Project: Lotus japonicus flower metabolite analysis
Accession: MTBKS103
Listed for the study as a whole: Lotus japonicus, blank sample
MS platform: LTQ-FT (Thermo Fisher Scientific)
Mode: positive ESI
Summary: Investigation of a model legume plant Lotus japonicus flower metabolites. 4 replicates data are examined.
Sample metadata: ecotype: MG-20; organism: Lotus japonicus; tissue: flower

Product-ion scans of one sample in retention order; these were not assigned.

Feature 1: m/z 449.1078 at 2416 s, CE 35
<mz>287.1095</mz>
<ab>100</ab>

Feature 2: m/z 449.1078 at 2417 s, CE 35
<mz>287.0774</mz>
<ab>100</ab>

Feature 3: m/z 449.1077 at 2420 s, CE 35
<mz>287.0686 303.1113</mz>
<ab>100 19</ab>

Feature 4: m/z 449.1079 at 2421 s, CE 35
<mz>287.1270 303.0831</mz>
<ab>100 48</ab>

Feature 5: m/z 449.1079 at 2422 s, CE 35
<mz>287.0639 303.0521</mz>
<ab>85 100</ab>

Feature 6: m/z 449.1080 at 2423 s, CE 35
<mz>287.1339 303.0407</mz>
<ab>34 100</ab>

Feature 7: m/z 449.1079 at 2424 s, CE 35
<mz>287.1398 303.0962</mz>
<ab>15 100</ab>

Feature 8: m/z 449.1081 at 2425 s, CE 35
<mz>287.1332 303.1460</mz>
<ab>7 100</ab>

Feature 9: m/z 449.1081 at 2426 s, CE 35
<mz>303.0437</mz>
<ab>100</ab>

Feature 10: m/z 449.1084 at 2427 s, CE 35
<mz>303.0789</mz>
<ab>100</ab>

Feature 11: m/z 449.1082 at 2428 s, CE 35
<mz>303.0442</mz>
<ab>100</ab>

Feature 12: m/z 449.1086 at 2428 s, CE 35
<mz>303.0819</mz>
<ab>100</ab>

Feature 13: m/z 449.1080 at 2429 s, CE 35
<mz>303.0846</mz>
<ab>100</ab>

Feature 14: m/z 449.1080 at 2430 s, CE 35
<mz>303.0491</mz>
<ab>100</ab>

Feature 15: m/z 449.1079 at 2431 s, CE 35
<mz>303.0539</mz>
<ab>100</ab>

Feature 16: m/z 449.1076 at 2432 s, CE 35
<mz>303.0433</mz>
<ab>100</ab>

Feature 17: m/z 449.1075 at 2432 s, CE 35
<mz>303.1078</mz>
<ab>100</ab>

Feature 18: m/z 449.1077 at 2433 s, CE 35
<mz>303.0862</mz>
<ab>100</ab>

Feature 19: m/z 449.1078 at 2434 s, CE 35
<mz>303.0964</mz>
<ab>100</ab>

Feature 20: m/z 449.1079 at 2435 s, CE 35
<mz>303.1333</mz>
<ab>100</ab>

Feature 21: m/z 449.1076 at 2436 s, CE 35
<mz>303.1204</mz>
<ab>100</ab>

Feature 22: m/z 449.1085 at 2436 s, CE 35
<mz>303.1120</mz>
<ab>100</ab>

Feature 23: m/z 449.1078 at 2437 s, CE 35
<mz>303.1095</mz>
<ab>100</ab>

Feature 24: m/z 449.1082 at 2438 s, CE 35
<mz>303.1030</mz>
<ab>100</ab>

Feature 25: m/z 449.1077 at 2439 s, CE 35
<mz>303.1102</mz>
<ab>100</ab>

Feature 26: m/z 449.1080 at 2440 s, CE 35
<mz>303.1204</mz>
<ab>100</ab>

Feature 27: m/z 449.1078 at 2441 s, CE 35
<mz>303.0601</mz>
<ab>100</ab>

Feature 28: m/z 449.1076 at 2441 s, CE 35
<mz>303.0779</mz>
<ab>100</ab>

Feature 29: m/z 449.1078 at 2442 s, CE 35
<mz>303.0720</mz>
<ab>100</ab>

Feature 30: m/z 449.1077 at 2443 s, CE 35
<mz>303.1451</mz>
<ab>100</ab>

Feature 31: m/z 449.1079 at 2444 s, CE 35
<mz>303.0840</mz>
<ab>100</ab>

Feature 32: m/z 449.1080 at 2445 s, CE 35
<mz>303.0591</mz>
<ab>100</ab>

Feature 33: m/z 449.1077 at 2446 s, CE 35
<mz>303.0887</mz>
<ab>100</ab>

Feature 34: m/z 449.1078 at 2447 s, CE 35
<mz>303.1040</mz>
<ab>100</ab>

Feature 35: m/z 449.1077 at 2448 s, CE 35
<mz>303.0772</mz>
<ab>100</ab>

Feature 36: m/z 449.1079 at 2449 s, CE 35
<mz>287.1574 303.0754</mz>
<ab>4 100</ab>

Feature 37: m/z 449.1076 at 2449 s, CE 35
<mz>287.0861 303.1060</mz>
<ab>5 100</ab>

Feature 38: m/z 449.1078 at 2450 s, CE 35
<mz>287.1245 303.1156</mz>
<ab>6 100</ab>

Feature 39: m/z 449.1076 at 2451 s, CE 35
<mz>287.1150 303.0990 317.1050</mz>
<ab>8 100 8</ab>

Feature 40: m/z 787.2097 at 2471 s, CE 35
<mz>287.1020 338.9899 624.3019 624.9157 626.1294</mz>
<ab>12 10 6 100 6</ab>
